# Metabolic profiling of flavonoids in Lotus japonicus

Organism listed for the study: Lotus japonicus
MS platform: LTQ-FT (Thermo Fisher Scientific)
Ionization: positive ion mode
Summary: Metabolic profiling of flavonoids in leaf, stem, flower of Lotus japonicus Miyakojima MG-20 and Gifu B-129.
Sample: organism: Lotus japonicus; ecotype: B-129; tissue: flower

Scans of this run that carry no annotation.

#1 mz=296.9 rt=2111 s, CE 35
++++ (50-100%) at m/z 147.0.
+++ (15-50%) at m/z 279.2.
++ (4-15%) at m/z 165.0.

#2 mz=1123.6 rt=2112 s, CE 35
++++ (50-100%) at m/z 1065.6,1066.7.
+++ (15-50%) at m/z 1067.8,1105.7.
++ (4-15%) at m/z 994.5,995.5,1095.7,1106.7,1107.7.
+ (0-4%) at m/z 863.5,1037.6,1038.6.

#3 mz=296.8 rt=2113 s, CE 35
++++ (50-100%) at m/z 147.0.
+++ (15-50%) at m/z 279.1.
++ (4-15%) at m/z 165.0.

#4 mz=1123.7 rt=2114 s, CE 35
++++ (50-100%) at m/z 1065.6,1066.6.
+++ (15-50%) at m/z 1067.7,1105.6.
++ (4-15%) at m/z 994.6,995.6,1106.7,1107.7.
+ (0-4%) at m/z 863.5,864.6,1037.7,1038.7,1095.7.

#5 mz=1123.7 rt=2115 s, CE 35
++++ (50-100%) at m/z 1065.6,1066.6.
+++ (15-50%) at m/z 1067.6,1105.7,1106.7.
++ (4-15%) at m/z 994.7,1107.8.
+ (0-4%) at m/z 863.6,995.6,1037.6,1038.6,1095.6.

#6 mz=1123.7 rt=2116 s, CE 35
++++ (50-100%) at m/z 1065.6,1066.6.
+++ (15-50%) at m/z 1067.6,1105.6.
++ (4-15%) at m/z 994.5,995.6,1106.7,1107.8.
+ (0-4%) at m/z 863.6,1037.5,1038.7,1095.6,1096.6.

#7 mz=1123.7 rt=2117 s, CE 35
++++ (50-100%) at m/z 1065.7,1066.6.
+++ (15-50%) at m/z 1067.6,1105.6.
++ (4-15%) at m/z 994.6,995.6,1095.6,1106.7,1107.7.
+ (0-4%) at m/z 1037.6,1038.7,1096.7.

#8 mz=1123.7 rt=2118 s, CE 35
++++ (50-100%) at m/z 1065.6,1066.6.
+++ (15-50%) at m/z 1067.6,1105.7,1106.7.
++ (4-15%) at m/z 994.6,995.6,1107.7.
+ (0-4%) at m/z 863.3,1037.6,1038.6,1095.7,1096.7.

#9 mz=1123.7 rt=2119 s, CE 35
++++ (50-100%) at m/z 1065.6,1066.6.
+++ (15-50%) at m/z 1067.6,1105.6,1106.7.
++ (4-15%) at m/z 994.5,995.6,1037.7,1107.7.
+ (0-4%) at m/z 863.3,898.6,1038.7,1095.7,1096.9.

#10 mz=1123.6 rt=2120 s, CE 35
++++ (50-100%) at m/z 1065.6,1066.6.
+++ (15-50%) at m/z 1067.7,1105.6.
++ (4-15%) at m/z 994.6,995.6,1106.6,1107.6.
+ (0-4%) at m/z 863.5,1037.6,1038.6,1095.7,1096.6.

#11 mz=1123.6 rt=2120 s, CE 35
++++ (50-100%) at m/z 1065.6,1066.6.
+++ (15-50%) at m/z 1067.6,1105.6,1106.6.
++ (4-15%) at m/z 994.6,995.6,1107.7.
+ (0-4%) at m/z 863.4,1037.5,1038.8,1095.6,1096.6.

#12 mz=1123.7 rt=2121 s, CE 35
++++ (50-100%) at m/z 1065.6,1066.6.
+++ (15-50%) at m/z 1067.7,1105.7.
++ (4-15%) at m/z 994.5,1106.7,1107.7.
+ (0-4%) at m/z 863.4,995.6,1037.6,1038.6,1095.7.

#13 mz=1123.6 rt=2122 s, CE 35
++++ (50-100%) at m/z 1065.6,1066.6.
+++ (15-50%) at m/z 1067.7,1105.7,1106.7.
++ (4-15%) at m/z 994.6,1107.8.
+ (0-4%) at m/z 863.4,995.7,1037.7,1095.6,1096.7.

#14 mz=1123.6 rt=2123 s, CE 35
++++ (50-100%) at m/z 1065.6,1066.6.
+++ (15-50%) at m/z 1067.6,1105.7.
++ (4-15%) at m/z 994.5,995.6,1106.7,1107.8.
+ (0-4%) at m/z 1037.6,1038.7,1095.7.

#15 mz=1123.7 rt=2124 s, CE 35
++++ (50-100%) at m/z 1065.6,1066.6.
+++ (15-50%) at m/z 1067.7,1105.7.
++ (4-15%) at m/z 994.6,995.6,1106.7,1107.7.
+ (0-4%) at m/z 863.5,1037.6,1038.6,1095.6.

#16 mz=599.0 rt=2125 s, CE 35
++++ (50-100%) at m/z 563.1,581.0.
+++ (15-50%) at m/z 461.1.
++ (4-15%) at m/z 479.1,485.1,515.0,527.2,545.0.

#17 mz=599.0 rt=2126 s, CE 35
++++ (50-100%) at m/z 563.1,581.0.
+++ (15-50%) at m/z 461.1.
++ (4-15%) at m/z 479.1,485.2,527.1,545.1.
+ (0-4%) at m/z 515.0.

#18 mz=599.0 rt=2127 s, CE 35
++++ (50-100%) at m/z 563.1,581.1.
+++ (15-50%) at m/z 461.2.
++ (4-15%) at m/z 479.1,485.2,515.2,527.2,545.2.

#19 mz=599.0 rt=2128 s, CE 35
++++ (50-100%) at m/z 563.0,581.0.
+++ (15-50%) at m/z 461.2.
++ (4-15%) at m/z 479.0,485.0,515.0,527.2,545.1.

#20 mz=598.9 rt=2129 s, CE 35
++++ (50-100%) at m/z 563.1,581.0.
+++ (15-50%) at m/z 461.1.
++ (4-15%) at m/z 479.1,515.1,527.2,545.2.
+ (0-4%) at m/z 419.2,485.2.

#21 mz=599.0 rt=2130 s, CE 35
++++ (50-100%) at m/z 563.1,581.0.
+++ (15-50%) at m/z 461.0.
++ (4-15%) at m/z 479.0,485.1,515.1,527.2,545.2.

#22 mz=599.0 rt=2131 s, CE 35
++++ (50-100%) at m/z 563.1,581.0.
+++ (15-50%) at m/z 461.2.
++ (4-15%) at m/z 479.1,485.1,527.1,545.2.
+ (0-4%) at m/z 515.0.

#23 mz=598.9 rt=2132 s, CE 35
++++ (50-100%) at m/z 563.1,581.0.
+++ (15-50%) at m/z 461.1.
++ (4-15%) at m/z 479.0,485.1,515.0,527.1,545.1.
+ (0-4%) at m/z 419.1.

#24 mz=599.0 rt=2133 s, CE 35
++++ (50-100%) at m/z 563.0,581.0.
+++ (15-50%) at m/z 461.1.
++ (4-15%) at m/z 479.1,485.2,527.2,545.1.
+ (0-4%) at m/z 515.1.

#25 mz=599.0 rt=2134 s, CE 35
++++ (50-100%) at m/z 563.1,581.0.
+++ (15-50%) at m/z 461.1.
++ (4-15%) at m/z 479.0,515.0,527.2,545.1.
+ (0-4%) at m/z 485.1.

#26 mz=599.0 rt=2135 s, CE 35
++++ (50-100%) at m/z 563.1,581.0.
+++ (15-50%) at m/z 461.1.
++ (4-15%) at m/z 479.0,485.2,527.1,545.1.
+ (0-4%) at m/z 515.1.

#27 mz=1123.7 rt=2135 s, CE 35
++++ (50-100%) at m/z 1065.6,1066.7.
+++ (15-50%) at m/z 1067.7,1105.7,1106.7.
++ (4-15%) at m/z 994.6,1037.7,1107.8.
+ (0-4%) at m/z 863.4,995.6,1038.6,1095.7,1096.7.

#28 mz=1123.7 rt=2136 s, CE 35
++++ (50-100%) at m/z 1065.6,1066.7.
+++ (15-50%) at m/z 1067.7,1105.6,1106.7.
++ (4-15%) at m/z 994.5,1095.6,1107.8.
+ (0-4%) at m/z 863.5,995.6,1037.7,1096.7.

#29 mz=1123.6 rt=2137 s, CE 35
++++ (50-100%) at m/z 1065.6,1066.7.
+++ (15-50%) at m/z 1067.7,1105.7,1106.7.
++ (4-15%) at m/z 994.6,995.6,1095.6,1107.8.
+ (0-4%) at m/z 863.6,1037.7,1038.6.

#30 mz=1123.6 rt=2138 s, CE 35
++++ (50-100%) at m/z 1065.6,1066.6.
+++ (15-50%) at m/z 1067.6,1105.7.
++ (4-15%) at m/z 994.6,995.6,1095.6,1106.6,1107.7.
+ (0-4%) at m/z 863.5,1037.6,1038.5,1096.8.
